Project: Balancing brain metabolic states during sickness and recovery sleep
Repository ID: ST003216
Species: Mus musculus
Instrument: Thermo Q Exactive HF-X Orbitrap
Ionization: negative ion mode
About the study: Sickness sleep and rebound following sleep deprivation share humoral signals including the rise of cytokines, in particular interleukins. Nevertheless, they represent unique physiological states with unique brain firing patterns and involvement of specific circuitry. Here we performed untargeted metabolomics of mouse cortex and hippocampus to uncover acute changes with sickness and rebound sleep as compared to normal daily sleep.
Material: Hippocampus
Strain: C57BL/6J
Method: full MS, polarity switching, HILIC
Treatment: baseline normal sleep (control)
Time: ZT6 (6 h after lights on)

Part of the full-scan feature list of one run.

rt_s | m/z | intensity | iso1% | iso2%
298 | 130.0409 | 3.1e5 | - | -
298 | 118.0410 | 3.0e5 | - | -
299 | 174.0988 | 2.1e6 | - | -
299 | 328.0451 | 7.8e5 | - | -
302 | 87.0451 | 3.9e6 | - | -
302 | 96.9695 | 1.6e6 | - | -
303 | 255.2329 | 3.2e6 | - | -
303 | 73.0294 | 2.4e6 | - | -
303 | 93.0012 | 9.1e5 | - | -
303 | 76.9700 | 5.9e5 | - | -
303 | 173.0953 | 3.5e5 | - | -
304 | 84.0090 | 1.1e6 | - | -
304 | 163.0624 | 6.2e5 | 17 | -
305 | 92.0254 | 7.4e5 | - | -
306 | 107.0362 | 3.7e6 | - | -
306 | 132.0566 | 1.8e6 | - | -
306 | 121.0518 | 1.3e6 | - | -
306 | 145.0519 | 1.1e6 | - | -
306 | 148.0515 | 8.7e5 | - | -
306 | 136.0514 | 7.5e5 | - | -
306 | 131.0362 | 7.2e5 | - | -
306 | 133.0519 | 7.0e5 | - | -
306 | 134.0359 | 6.5e5 | - | -
306 | 122.0359 | 6.3e5 | - | -
306 | 147.0675 | 5.9e5 | - | -
306 | 150.0671 | 5.7e5 | - | -
306 | 157.0520 | 5.6e5 | - | -
306 | 175.0624 | 5.5e5 | - | -
306 | 91.0301 | 5.0e5 | - | -
306 | 177.0780 | 4.5e5 | - | -
306 | 162.0672 | 4.1e5 | - | -
306 | 186.0784 | 4.0e5 | - | -
306 | 118.0410 | 3.9e5 | - | -
306 | 130.0409 | 3.6e5 | - | -
306 | 108.0203 | 3.6e5 | - | -
306 | 189.0779 | 3.5e5 | - | -
308 | 346.1188 | 7.2e5 | 15 | -
308 | 322.1141 | 5.5e5 | 14 | -
311 | 146.0457 | 2.6e6 | 6 | -
311 | 187.0723 | 1.0e6 | - | -
312 | 115.0399 | 1.0e6 | - | -
313 | 129.0920 | 2.5e6 | - | -
313 | 217.0828 | 2.2e6 | 9 | -
313 | 193.0716 | 1.5e6 | 8 | -
313 | 84.0090 | 1.2e6 | - | -
313 | 173.0954 | 1.1e6 | - | -
313 | 189.0403 | 1.0e6 | 10 | -
313 | 156.0752 | 3.7e5 | - | -
314 | 85.0294 | 1.3e6 | - | -
314 | 75.0087 | 1.2e6 | - | -
315 | 99.0087 | 5.1e5 | - | -
316 | 106.0409 | 4.4e6 | 5 | -
316 | 133.0518 | 5.2e5 | - | -
316 | 91.0300 | 4.4e5 | - | -
316 | 120.0565 | 3.9e5 | - | -
317 | 107.0362 | 2.9e6 | - | -
317 | 132.0565 | 1.5e6 | - | -
317 | 121.0518 | 1.1e6 | - | -
317 | 163.0624 | 8.9e5 | - | -
317 | 148.0515 | 7.5e5 | - | -
317 | 145.0518 | 6.7e5 | - | -
317 | 136.0514 | 6.6e5 | - | -
317 | 134.0359 | 6.3e5 | - | -
317 | 76.9700 | 6.0e5 | - | -
317 | 129.0556 | 5.4e5 | - | -
317 | 82.0410 | 5.0e5 | - | -
317 | 171.0676 | 4.7e5 | - | -
317 | 131.0361 | 4.6e5 | - | -
317 | 122.0358 | 4.6e5 | - | -
317 | 150.0671 | 4.4e5 | - | -
317 | 175.0623 | 4.3e5 | - | -
317 | 147.0674 | 4.2e5 | - | -
317 | 177.0780 | 4.1e5 | - | -
317 | 159.0676 | 4.0e5 | - | -
317 | 173.0830 | 4.0e5 | - | -
317 | 157.0519 | 3.7e5 | - | -
317 | 108.0202 | 3.0e5 | - | -
317 | 186.0784 | 2.9e5 | - | -
319 | 235.0822 | 1.5e6 | 9 | 5
319 | 101.0243 | 8.2e5 | - | -
319 | 147.0297 | 3.0e5 | - | -
322 | 73.0294 | 2.3e6 | - | -
323 | 85.0294 | 1.3e6 | - | -
323 | 111.0086 | 7.4e5 | - | -
325 | 106.0410 | 3.4e6 | 6 | -
325 | 107.0362 | 1.5e6 | - | -
325 | 132.0566 | 7.1e5 | - | -
325 | 121.0518 | 5.7e5 | - | -
325 | 136.0515 | 4.7e5 | - | -
325 | 145.0519 | 3.7e5 | - | -
325 | 148.0515 | 3.5e5 | - | -
327 | 135.0312 | 1.6e6 | - | -
327 | 163.0625 | 4.7e5 | - | -
329 | 129.0920 | 2.5e6 | - | -
329 | 96.9695 | 1.5e6 | - | -
332 | 106.0409 | 4.4e6 | - | -
332 | 121.0294 | 4.3e6 | - | -
332 | 187.0723 | 3.2e6 | 8 | -
332 | 95.9801 | 6.8e5 | - | -
332 | 76.9700 | 6.2e5 | - | -
332 | 91.0300 | 5.1e5 | - | -
332 | 145.0519 | 3.4e5 | - | -
333 | 94.9901 | 3.1e5 | - | -
337 | 148.0515 | 3.3e5 | - | -
337 | 134.0359 | 3.1e5 | - | -
339 | 143.1076 | 3.3e6 | - | -
339 | 283.2641 | 2.0e6 | - | -
340 | 73.0294 | 2.3e6 | - | -
340 | 106.0409 | 1.9e6 | - | -
340 | 117.0192 | 5.7e5 | - | -
340 | 121.0518 | 5.0e5 | - | -
340 | 163.0623 | 4.7e5 | - | -
341 | 87.0451 | 3.6e6 | - | -
342 | 101.0607 | 4.5e6 | - | -
342 | 138.0195 | 3.7e6 | - | -
342 | 129.0920 | 2.5e6 | - | -
346 | 219.1753 | 3.0e6 | - | -
346 | 76.9700 | 6.2e5 | - | -
347 | 96.9695 | 1.6e6 | - | -
347 | 85.0294 | 1.1e6 | - | -
347 | 254.9332 | 4.0e5 | - | -
348 | 78.9188 | 1.5e6 | - | -
348 | 95.9801 | 7.7e5 | - | -
348 | 140.9192 | 4.9e5 | - | -
349 | 80.9168 | 1.8e6 | - | -
349 | 142.9171 | 5.4e5 | - | -
350 | 132.0301 | 5.6e5 | - | -
350 | 107.0362 | 3.8e5 | - | -
350 | 132.0566 | 3.4e5 | - | -
352 | 129.0920 | 2.5e6 | - | -
352 | 252.9352 | 3.6e5 | - | -
353 | 93.0345 | 3.9e6 | - | -
353 | 143.1076 | 3.4e6 | - | -
353 | 84.0090 | 1.2e6 | - | -
353 | 151.0399 | 7.0e5 | - | -
353 | 76.9700 | 6.0e5 | - | -
355 | 272.9438 | 1.3e6 | - | -
355 | 270.9458 | 1.1e6 | - | -
355 | 169.0981 | 9.9e5 | - | -
357 | 174.9565 | 4.4e5 | - | -
358 | 132.0301 | 6.5e5 | - | -
358 | 94.9902 | 3.6e5 | - | -
358 | 258.9209 | 3.0e5 | - | -
359 | 173.0090 | 6.3e5 | - | -
359 | 123.0215 | 5.6e5 | - | -
359 | 172.9577 | 4.8e5 | - | -
361 | 96.9695 | 1.6e6 | - | -
361 | 178.0720 | 4.4e5 | - | -
361 | 202.1084 | 3.0e5 | - | -
362 | 155.0461 | 5.0e5 | - | -
362 | 136.1010 | 4.2e5 | - | -
363 | 111.0087 | 8.4e5 | - | -
363 | 174.9565 | 5.7e5 | - | -
363 | 116.0716 | 4.4e5 | - | -
363 | 264.1087 | 3.1e5 | - | -
367 | 166.9936 | 9.8e5 | - | -
368 | 123.0215 | 5.7e5 | - | -
368 | 94.9900 | 3.7e5 | - | -
370 | 128.0352 | 4.3e6 | - | -
370 | 138.0195 | 3.6e6 | - | -
371 | 129.0920 | 2.5e6 | - | -
371 | 96.9695 | 1.7e6 | - | -
372 | 84.0090 | 1.2e6 | - | -
372 | 93.0013 | 8.3e5 | - | -
372 | 317.1004 | 4.7e5 | 14 | -
373 | 121.0293 | 4.6e6 | - | -
373 | 87.0451 | 3.7e6 | - | -
373 | 143.1076 | 3.3e6 | - | -
373 | 73.0294 | 2.1e6 | - | -
373 | 95.9801 | 9.9e5 | - | -
373 | 76.9700 | 8.2e5 | - | -
373 | 102.0559 | 8.1e5 | - | -
374 | 96.9695 | 1.7e6 | - | -
374 | 173.0090 | 1.0e6 | - | -
375 | 85.0294 | 1.1e6 | - | -
376 | 111.0086 | 9.7e5 | - | -
377 | 121.0293 | 4.5e6 | - | -
377 | 87.0451 | 3.6e6 | - | -
377 | 535.1542 | 1.8e6 | 21 | 3
377 | 174.9565 | 9.0e5 | - | -
377 | 66.7692 | 7.1e5 | - | -
377 | 267.0650 | 6.5e5 | - | -
377 | 543.1400 | 4.9e5 | 35 | -
377 | 267.1089 | 3.9e5 | - | -
379 | 101.0607 | 4.6e6 | - | -
379 | 138.0195 | 3.6e6 | - | -
379 | 219.1753 | 2.8e6 | - | -
379 | 478.1612 | 1.3e6 | 21 | 5
379 | 147.0297 | 1.2e6 | - | -
379 | 84.0090 | 1.2e6 | - | -
379 | 268.0707 | 1.1e6 | 8 | -
379 | 83.0250 | 6.4e5 | - | -
379 | 66.7697 | 5.8e5 | - | -
379 | 267.0818 | 5.3e5 | - | -
379 | 267.0667 | 4.9e5 | - | -
379 | 467.1182 | 3.4e5 | 25 | -
379 | 557.1362 | 3.4e5 | 30 | -
379 | 107.0362 | 3.0e5 | - | -
380 | 106.0409 | 1.5e6 | - | -
380 | 78.9590 | 5.3e5 | - | -
